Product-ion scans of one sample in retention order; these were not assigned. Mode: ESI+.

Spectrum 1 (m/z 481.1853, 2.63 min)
peak_mz=122.0359; I=19
peak_mz=137.0580; I=59
peak_mz=162.0603; I=16
peak_mz=267.1536; I=22
peak_mz=271.0995; I=26
peak_mz=297.1150; I=52
peak_mz=313.1001; I=16
peak_mz=315.1219; I=100
peak_mz=316.1291; I=18
peak_mz=433.1694; I=16

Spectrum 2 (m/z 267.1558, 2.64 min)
peak_mz=187.0707; I=5
peak_mz=189.0925; I=3
peak_mz=209.1161; I=2
peak_mz=219.1011; I=3
peak_mz=231.1038; I=3
peak_mz=231.1395; I=3
peak_mz=237.1134; I=3
peak_mz=249.1113; I=100
peak_mz=250.1145; I=14
peak_mz=267.1562; I=89

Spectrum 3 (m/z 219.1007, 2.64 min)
peak_mz=121.0685; I=7
peak_mz=130.0856; I=7
peak_mz=143.0490; I=7
peak_mz=174.0670; I=10
peak_mz=175.0781; I=11
peak_mz=185.1127; I=6
peak_mz=189.0921; I=19
peak_mz=190.0871; I=11
peak_mz=201.0930; I=13
peak_mz=219.0976; I=100

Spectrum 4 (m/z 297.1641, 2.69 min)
peak_mz=107.0462; I=15
peak_mz=199.0751; I=17
peak_mz=211.0793; I=27
peak_mz=225.0980; I=17
peak_mz=279.1429; I=22
peak_mz=280.1465; I=14
peak_mz=280.1777; I=12
peak_mz=295.1290; I=34
peak_mz=295.1542; I=24
peak_mz=297.1638; I=100

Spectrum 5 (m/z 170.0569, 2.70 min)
peak_mz=81.0692; I=14
peak_mz=89.0566; I=23
peak_mz=123.1182; I=25
peak_mz=125.0934; I=20
peak_mz=142.0577; I=28
peak_mz=151.1079; I=19
peak_mz=153.0936; I=19
peak_mz=155.0333; I=18
peak_mz=160.0931; I=28
peak_mz=170.0539; I=100

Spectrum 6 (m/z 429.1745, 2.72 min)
peak_mz=133.0483; I=14
peak_mz=179.0552; I=16
peak_mz=181.0796; I=8
peak_mz=201.0888; I=18
peak_mz=219.0997; I=22
peak_mz=233.1162; I=47
peak_mz=234.1235; I=7
peak_mz=249.1077; I=13
peak_mz=251.1270; I=100
peak_mz=252.1294; I=15

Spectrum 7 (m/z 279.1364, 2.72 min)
peak_mz=97.0680; I=12
peak_mz=125.0616; I=11
peak_mz=149.0932; I=9
peak_mz=199.1370; I=11
peak_mz=211.0770; I=11
peak_mz=221.0771; I=11
peak_mz=237.0860; I=19
peak_mz=251.1038; I=10
peak_mz=267.0840; I=10
peak_mz=279.1340; I=100

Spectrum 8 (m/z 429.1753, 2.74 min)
peak_mz=107.0482; I=15
peak_mz=146.0531; I=12
peak_mz=173.0941; I=22
peak_mz=181.0818; I=21
peak_mz=219.1091; I=13
peak_mz=221.1174; I=23
peak_mz=233.1142; I=100
peak_mz=250.1093; I=13
peak_mz=251.1271; I=99
peak_mz=354.1342; I=13

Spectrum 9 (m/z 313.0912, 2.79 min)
peak_mz=129.0769; I=26
peak_mz=151.0355; I=100
peak_mz=231.1216; I=32
peak_mz=269.1163; I=26
peak_mz=275.1668; I=54
peak_mz=277.1288; I=26
peak_mz=293.1215; I=29
peak_mz=295.0773; I=28
peak_mz=311.1468; I=76
peak_mz=313.0938; I=32

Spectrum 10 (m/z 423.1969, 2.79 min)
peak_mz=123.0440; I=16
peak_mz=159.0781; I=20
peak_mz=167.0717; I=41
peak_mz=219.1019; I=17
peak_mz=249.1104; I=100
peak_mz=250.1134; I=20
peak_mz=265.1411; I=20
peak_mz=355.1375; I=16
peak_mz=405.1496; I=16
peak_mz=423.1957; I=89

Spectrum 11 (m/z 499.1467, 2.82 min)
peak_mz=137.0637; I=11
peak_mz=181.0490; I=100
peak_mz=182.0555; I=12
peak_mz=199.0616; I=14
peak_mz=261.1013; I=8
peak_mz=267.1548; I=12
peak_mz=281.1360; I=18
peak_mz=283.1541; I=13
peak_mz=303.0813; I=13
peak_mz=343.0999; I=14

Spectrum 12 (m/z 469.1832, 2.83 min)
peak_mz=181.0467; I=38
peak_mz=191.0798; I=96
peak_mz=251.1248; I=22
peak_mz=307.1324; I=85
peak_mz=325.1447; I=100
peak_mz=349.1346; I=21
peak_mz=433.1553; I=46
peak_mz=451.1692; I=72
peak_mz=452.1706; I=21
peak_mz=467.2568; I=54

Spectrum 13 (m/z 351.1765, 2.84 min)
peak_mz=165.0587; I=10
peak_mz=193.0099; I=10
peak_mz=195.1413; I=10
peak_mz=207.0635; I=12
peak_mz=249.1099; I=10
peak_mz=278.1492; I=10
peak_mz=295.1152; I=10
peak_mz=335.1125; I=10
peak_mz=349.1661; I=13
peak_mz=351.1779; I=100

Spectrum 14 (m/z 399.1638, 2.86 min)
peak_mz=145.0473; I=14
peak_mz=173.0572; I=14
peak_mz=175.0781; I=20
peak_mz=201.0941; I=19
peak_mz=221.1249; I=18
peak_mz=233.1153; I=54
peak_mz=251.1263; I=100
peak_mz=268.1640; I=15
peak_mz=371.1387; I=15
peak_mz=397.1771; I=22

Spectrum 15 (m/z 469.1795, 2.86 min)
peak_mz=137.0609; I=32
peak_mz=191.0820; I=76
peak_mz=307.1306; I=54
peak_mz=325.1388; I=79
peak_mz=349.1344; I=42
peak_mz=417.1599; I=25
peak_mz=433.1639; I=24
peak_mz=451.1824; I=100
peak_mz=467.2316; I=26
peak_mz=467.2603; I=31

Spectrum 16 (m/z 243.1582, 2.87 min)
peak_mz=83.0826; I=20
peak_mz=99.0406; I=31
peak_mz=125.0945; I=79
peak_mz=143.1032; I=98
peak_mz=149.0940; I=21
peak_mz=183.0917; I=21
peak_mz=207.1367; I=60
peak_mz=225.1036; I=20
peak_mz=225.1388; I=28
peak_mz=243.1553; I=100

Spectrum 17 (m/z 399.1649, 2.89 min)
peak_mz=109.0631; I=30
peak_mz=159.0766; I=28
peak_mz=219.1068; I=53
peak_mz=233.1155; I=61
peak_mz=247.1469; I=28
peak_mz=251.1249; I=100
peak_mz=270.1345; I=28
peak_mz=279.1583; I=32
peak_mz=397.1737; I=48
peak_mz=397.2214; I=31

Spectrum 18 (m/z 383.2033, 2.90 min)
peak_mz=165.0535; I=15
peak_mz=177.0887; I=9
peak_mz=221.1469; I=12
peak_mz=251.1223; I=10
peak_mz=277.0875; I=12
peak_mz=299.1135; I=9
peak_mz=323.1169; I=9
peak_mz=336.1377; I=10
peak_mz=381.1875; I=44
peak_mz=383.2039; I=100

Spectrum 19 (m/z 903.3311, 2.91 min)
peak_mz=181.0482; I=14
peak_mz=182.0509; I=11
peak_mz=235.1773; I=8
peak_mz=249.1109; I=100
peak_mz=250.1118; I=17
peak_mz=267.1217; I=36
peak_mz=268.1172; I=8
peak_mz=481.1598; I=8
peak_mz=483.1495; I=7
peak_mz=605.2138; I=7

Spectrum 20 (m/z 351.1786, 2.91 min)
peak_mz=126.0936; I=17
peak_mz=169.0861; I=17
peak_mz=172.1234; I=17
peak_mz=181.0494; I=38
peak_mz=204.0690; I=25
peak_mz=223.0587; I=17
peak_mz=249.1127; I=24
peak_mz=271.0976; I=16
peak_mz=349.1566; I=32
peak_mz=351.1787; I=100

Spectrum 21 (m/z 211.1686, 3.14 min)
peak_mz=109.0987; I=84
peak_mz=135.1180; I=61
peak_mz=149.0576; I=27
peak_mz=165.0935; I=28
peak_mz=167.0703; I=69
peak_mz=175.1461; I=68
peak_mz=193.0915; I=34
peak_mz=193.1570; I=47
peak_mz=194.1599; I=39
peak_mz=211.1667; I=100

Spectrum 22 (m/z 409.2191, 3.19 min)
peak_mz=99.0819; I=15
peak_mz=132.1070; I=11
peak_mz=183.1045; I=9
peak_mz=209.0584; I=8
peak_mz=251.1214; I=9
peak_mz=257.0935; I=9
peak_mz=391.2056; I=12
peak_mz=392.2086; I=10
peak_mz=407.2049; I=17
peak_mz=409.2174; I=100

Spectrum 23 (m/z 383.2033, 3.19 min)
peak_mz=125.0984; I=24
peak_mz=129.0914; I=23
peak_mz=167.0724; I=23
peak_mz=192.0449; I=23
peak_mz=195.1269; I=29
peak_mz=197.0828; I=28
peak_mz=255.1231; I=23
peak_mz=381.1902; I=97
peak_mz=381.2191; I=71
peak_mz=383.2000; I=100

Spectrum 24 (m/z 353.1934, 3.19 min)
peak_mz=172.0768; I=17
peak_mz=205.1216; I=17
peak_mz=251.1331; I=18
peak_mz=255.1666; I=16
peak_mz=317.2035; I=15
peak_mz=337.2260; I=15
peak_mz=351.1163; I=17
peak_mz=351.1830; I=100
peak_mz=351.2204; I=96
peak_mz=353.1893; I=91

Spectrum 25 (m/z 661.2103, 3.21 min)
peak_mz=151.0418; I=15
peak_mz=163.0776; I=16
peak_mz=177.0531; I=14
peak_mz=181.0485; I=100
peak_mz=199.0597; I=11
peak_mz=207.0969; I=10
peak_mz=273.1081; I=11
peak_mz=319.1156; I=24
peak_mz=335.1744; I=13
peak_mz=343.0976; I=19

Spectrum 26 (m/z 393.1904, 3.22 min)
peak_mz=165.0889; I=40
peak_mz=221.1120; I=60
peak_mz=223.0925; I=37
peak_mz=357.1639; I=55
peak_mz=375.1713; I=44
peak_mz=375.2544; I=42
peak_mz=377.2794; I=39
peak_mz=391.1195; I=37
peak_mz=391.2062; I=86
peak_mz=393.1855; I=100

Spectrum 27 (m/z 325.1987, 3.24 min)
peak_mz=93.0680; I=11
peak_mz=137.0552; I=19
peak_mz=163.1117; I=11
peak_mz=181.0481; I=66
peak_mz=182.0529; I=10
peak_mz=307.1607; I=9
peak_mz=307.1957; I=19
peak_mz=313.0590; I=11
peak_mz=323.1843; I=16
peak_mz=325.1961; I=100

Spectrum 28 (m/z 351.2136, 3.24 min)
peak_mz=151.0720; I=9
peak_mz=165.0844; I=8
peak_mz=168.1086; I=9
peak_mz=175.0966; I=9
peak_mz=221.1212; I=8
peak_mz=297.1527; I=8
peak_mz=335.2178; I=29
peak_mz=349.1622; I=26
peak_mz=349.1983; I=26
peak_mz=351.2120; I=100

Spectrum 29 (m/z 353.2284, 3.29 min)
peak_mz=107.0853; I=9
peak_mz=237.1068; I=14
peak_mz=251.1631; I=8
peak_mz=271.1673; I=9
peak_mz=279.1259; I=9
peak_mz=290.1727; I=10
peak_mz=351.1386; I=11
peak_mz=351.1817; I=18
peak_mz=351.2103; I=30
peak_mz=353.2278; I=100

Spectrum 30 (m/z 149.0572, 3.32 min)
peak_mz=105.0328; I=15
peak_mz=149.0591; I=100

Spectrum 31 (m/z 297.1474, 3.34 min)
peak_mz=131.0461; I=16
peak_mz=133.0624; I=32
peak_mz=177.0903; I=21
peak_mz=191.1110; I=12
peak_mz=199.0716; I=11
peak_mz=237.0960; I=20
peak_mz=261.1358; I=13
peak_mz=279.1397; I=100
peak_mz=280.1426; I=23
peak_mz=297.1514; I=98

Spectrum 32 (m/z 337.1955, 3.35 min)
peak_mz=99.0451; I=24
peak_mz=124.0483; I=25
peak_mz=133.1045; I=25
peak_mz=155.0711; I=23
peak_mz=207.1635; I=23
peak_mz=221.0847; I=26
peak_mz=277.1119; I=25
peak_mz=277.1393; I=28
peak_mz=325.0746; I=24
peak_mz=335.1888; I=100

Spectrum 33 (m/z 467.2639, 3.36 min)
peak_mz=105.0663; I=43
peak_mz=165.0892; I=78
peak_mz=217.0799; I=33
peak_mz=252.1288; I=41
peak_mz=307.1410; I=34
peak_mz=391.2028; I=38
peak_mz=408.2169; I=33
peak_mz=447.2263; I=34
peak_mz=449.2576; I=35
peak_mz=465.2427; I=100

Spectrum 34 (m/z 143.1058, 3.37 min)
peak_mz=96.0873; I=13
peak_mz=97.0989; I=38
peak_mz=125.0954; I=100
peak_mz=125.9645; I=4
peak_mz=126.1031; I=21
peak_mz=143.1046; I=72

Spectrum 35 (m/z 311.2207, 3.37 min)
peak_mz=125.1014; I=41
peak_mz=127.1130; I=40
peak_mz=143.1052; I=47
peak_mz=171.1151; I=40
peak_mz=175.1577; I=43
peak_mz=205.1656; I=36
peak_mz=275.2009; I=100
peak_mz=293.2078; I=71
peak_mz=309.1662; I=62
peak_mz=311.2172; I=78

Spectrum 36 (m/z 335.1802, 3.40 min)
peak_mz=138.0619; I=6
peak_mz=159.0809; I=7
peak_mz=177.0657; I=7
peak_mz=251.0439; I=6
peak_mz=251.1199; I=7
peak_mz=299.1752; I=7
peak_mz=300.1632; I=6
peak_mz=333.1335; I=8
peak_mz=333.1580; I=18
peak_mz=335.1796; I=100

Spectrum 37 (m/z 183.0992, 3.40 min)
peak_mz=99.0415; I=11
peak_mz=109.0971; I=9
peak_mz=119.0874; I=19
peak_mz=123.0825; I=10
peak_mz=156.1346; I=19
peak_mz=158.9839; I=16
peak_mz=161.0953; I=16
peak_mz=165.0944; I=10
peak_mz=167.0716; I=14
peak_mz=183.1020; I=100

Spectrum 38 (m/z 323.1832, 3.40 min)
peak_mz=95.0517; I=10
peak_mz=109.0602; I=8
peak_mz=137.1000; I=10
peak_mz=220.1743; I=8
peak_mz=279.1512; I=10
peak_mz=287.1240; I=9
peak_mz=287.1636; I=10
peak_mz=305.2048; I=11
peak_mz=321.1666; I=20
peak_mz=323.1833; I=100

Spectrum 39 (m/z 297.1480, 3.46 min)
peak_mz=107.0461; I=46
peak_mz=135.0775; I=32
peak_mz=211.0747; I=80
peak_mz=215.0286; I=27
peak_mz=225.0816; I=32
peak_mz=237.0911; I=52
peak_mz=257.2444; I=100
peak_mz=261.1441; I=36
peak_mz=279.1408; I=89
peak_mz=295.1487; I=86

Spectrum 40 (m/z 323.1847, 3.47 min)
peak_mz=123.0406; I=13
peak_mz=150.1012; I=9
peak_mz=165.0936; I=20
peak_mz=171.1163; I=12
peak_mz=191.0795; I=12
peak_mz=303.1566; I=10
peak_mz=306.1337; I=9
peak_mz=321.1276; I=21
peak_mz=321.1645; I=17
peak_mz=323.1837; I=100

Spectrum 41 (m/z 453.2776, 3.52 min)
peak_mz=99.0411; I=8
peak_mz=109.0642; I=7
peak_mz=165.0896; I=6
peak_mz=173.1322; I=7
peak_mz=175.0742; I=6
peak_mz=237.1136; I=8
peak_mz=349.1643; I=6
peak_mz=434.2610; I=7
peak_mz=451.2658; I=100
peak_mz=453.2795; I=84

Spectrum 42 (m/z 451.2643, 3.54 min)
peak_mz=211.0990; I=6
peak_mz=213.1159; I=8
peak_mz=227.1520; I=6
peak_mz=231.1153; I=7
peak_mz=275.0830; I=6
peak_mz=417.2578; I=7
peak_mz=435.2295; I=6
peak_mz=449.2082; I=13
peak_mz=449.2596; I=26
peak_mz=451.2678; I=100

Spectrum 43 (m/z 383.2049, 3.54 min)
peak_mz=112.0788; I=31
peak_mz=154.1189; I=33
peak_mz=219.0644; I=36
peak_mz=221.0781; I=32
peak_mz=237.1446; I=35
peak_mz=247.1337; I=34
peak_mz=251.1266; I=44
peak_mz=293.2156; I=35
peak_mz=381.1947; I=100
peak_mz=383.1992; I=95

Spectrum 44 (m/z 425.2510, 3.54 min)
peak_mz=167.1048; I=40
peak_mz=175.1182; I=35
peak_mz=183.1052; I=45
peak_mz=199.1345; I=30
peak_mz=319.1485; I=29
peak_mz=370.2122; I=29
peak_mz=409.2527; I=42
peak_mz=423.1896; I=33
peak_mz=423.2343; I=50
peak_mz=425.2468; I=100

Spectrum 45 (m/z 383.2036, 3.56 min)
peak_mz=101.0549; I=14
peak_mz=165.1351; I=13
peak_mz=209.1144; I=16
peak_mz=225.1173; I=15
peak_mz=267.1164; I=15
peak_mz=279.1487; I=14
peak_mz=297.0407; I=12
peak_mz=381.1761; I=46
peak_mz=381.2137; I=32
peak_mz=383.2021; I=100

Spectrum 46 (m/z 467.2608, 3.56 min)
peak_mz=211.1320; I=19
peak_mz=223.1008; I=13
peak_mz=249.1493; I=16
peak_mz=251.1192; I=16
peak_mz=267.1546; I=19
peak_mz=309.1540; I=13
peak_mz=335.1927; I=13
peak_mz=409.2155; I=17
peak_mz=465.2393; I=99
peak_mz=467.2573; I=100

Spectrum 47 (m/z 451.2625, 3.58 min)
peak_mz=177.0524; I=7
peak_mz=207.0935; I=8
peak_mz=225.0773; I=5
peak_mz=287.1347; I=5
peak_mz=326.1688; I=5
peak_mz=433.2501; I=7
peak_mz=435.2675; I=5
peak_mz=449.2065; I=14
peak_mz=449.2487; I=26
peak_mz=451.2672; I=100

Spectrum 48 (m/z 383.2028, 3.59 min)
peak_mz=159.0768; I=17
peak_mz=178.1223; I=16
peak_mz=183.0979; I=16
peak_mz=247.1422; I=23
peak_mz=251.1273; I=17
peak_mz=329.2053; I=16
peak_mz=365.2059; I=24
peak_mz=381.1841; I=30
peak_mz=381.2337; I=30
peak_mz=383.2018; I=100

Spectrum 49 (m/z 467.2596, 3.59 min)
peak_mz=167.0975; I=9
peak_mz=183.1066; I=11
peak_mz=251.1285; I=9
peak_mz=265.1436; I=8
peak_mz=309.1638; I=17
peak_mz=325.1476; I=9
peak_mz=349.2047; I=10
peak_mz=361.1953; I=8
peak_mz=465.2427; I=55
peak_mz=467.2617; I=100

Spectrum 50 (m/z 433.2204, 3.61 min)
peak_mz=109.0664; I=31
peak_mz=179.0720; I=41
peak_mz=187.1202; I=39
peak_mz=235.0925; I=44
peak_mz=307.1737; I=100
peak_mz=333.1678; I=43
peak_mz=349.1929; I=33
peak_mz=361.1740; I=30
peak_mz=387.1268; I=27
peak_mz=431.2103; I=34

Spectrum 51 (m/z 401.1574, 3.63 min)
peak_mz=167.0661; I=79
peak_mz=217.0791; I=53
peak_mz=218.0897; I=25
peak_mz=245.1398; I=21
peak_mz=247.0879; I=27
peak_mz=291.1011; I=26
peak_mz=323.1056; I=23
peak_mz=330.1006; I=42
peak_mz=383.1417; I=100
peak_mz=401.1534; I=87

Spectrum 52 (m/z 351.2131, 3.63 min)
peak_mz=108.0890; I=5
peak_mz=127.1116; I=5
peak_mz=183.1016; I=6
peak_mz=211.1307; I=8
peak_mz=333.1370; I=5
peak_mz=333.2076; I=7
peak_mz=335.2262; I=6
peak_mz=349.1635; I=7
peak_mz=349.1961; I=32
peak_mz=351.2099; I=100

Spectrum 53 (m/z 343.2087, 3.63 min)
peak_mz=99.0465; I=28
peak_mz=163.0748; I=100
peak_mz=177.0929; I=51
peak_mz=181.0410; I=39
peak_mz=221.1187; I=25
peak_mz=309.2064; I=29
peak_mz=325.0854; I=39
peak_mz=325.1447; I=29
peak_mz=325.2039; I=24
peak_mz=343.2043; I=25

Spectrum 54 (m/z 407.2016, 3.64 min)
peak_mz=173.0813; I=7
peak_mz=177.0896; I=9
peak_mz=179.1062; I=7
peak_mz=181.0832; I=8
peak_mz=195.0931; I=8
peak_mz=251.1251; I=28
peak_mz=289.1422; I=7
peak_mz=294.1464; I=7
peak_mz=405.1752; I=16
peak_mz=407.2024; I=100

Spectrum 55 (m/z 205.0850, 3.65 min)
peak_mz=107.0911; I=20
peak_mz=115.0503; I=16
peak_mz=137.0940; I=18
peak_mz=139.9773; I=19
peak_mz=145.0655; I=67
peak_mz=171.1025; I=17
peak_mz=173.0568; I=100
peak_mz=190.0618; I=25
peak_mz=202.9316; I=14
peak_mz=205.0831; I=100

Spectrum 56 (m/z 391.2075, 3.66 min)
peak_mz=153.0812; I=26
peak_mz=169.0838; I=26
peak_mz=299.1202; I=28
peak_mz=313.1578; I=27
peak_mz=353.1420; I=39
peak_mz=359.1377; I=27
peak_mz=373.1796; I=70
peak_mz=389.1286; I=34
peak_mz=389.1830; I=100
peak_mz=389.2394; I=32

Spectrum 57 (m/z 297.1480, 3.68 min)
peak_mz=107.0479; I=61
peak_mz=133.0660; I=83
peak_mz=177.0869; I=35
peak_mz=195.0776; I=28
peak_mz=237.1533; I=37
peak_mz=257.2473; I=46
peak_mz=259.1662; I=39
peak_mz=277.1189; I=50
peak_mz=277.2195; I=35
peak_mz=295.1550; I=100

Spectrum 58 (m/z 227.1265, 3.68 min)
peak_mz=95.0924; I=23
peak_mz=109.1043; I=17
peak_mz=164.1153; I=21
peak_mz=184.1341; I=17
peak_mz=189.1280; I=22
peak_mz=192.1097; I=17
peak_mz=209.0839; I=21
peak_mz=209.1545; I=68
peak_mz=211.0980; I=34
peak_mz=227.1239; I=100

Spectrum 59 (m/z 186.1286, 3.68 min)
peak_mz=93.0371; I=17
peak_mz=109.1034; I=17
peak_mz=139.0743; I=19
peak_mz=149.0980; I=16
peak_mz=163.1147; I=75
peak_mz=167.1135; I=21
peak_mz=169.1258; I=23
peak_mz=170.0603; I=38
peak_mz=181.1202; I=33
peak_mz=186.1316; I=100

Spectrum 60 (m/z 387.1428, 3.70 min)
peak_mz=249.0937; I=38
peak_mz=319.0941; I=42
peak_mz=337.1079; I=66
peak_mz=339.1232; I=45
peak_mz=351.1192; I=79
peak_mz=351.2133; I=60
peak_mz=357.1329; I=47
peak_mz=369.1353; I=100
peak_mz=370.1385; I=59
peak_mz=387.1391; I=77

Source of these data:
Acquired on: maXis
Run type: blank
Data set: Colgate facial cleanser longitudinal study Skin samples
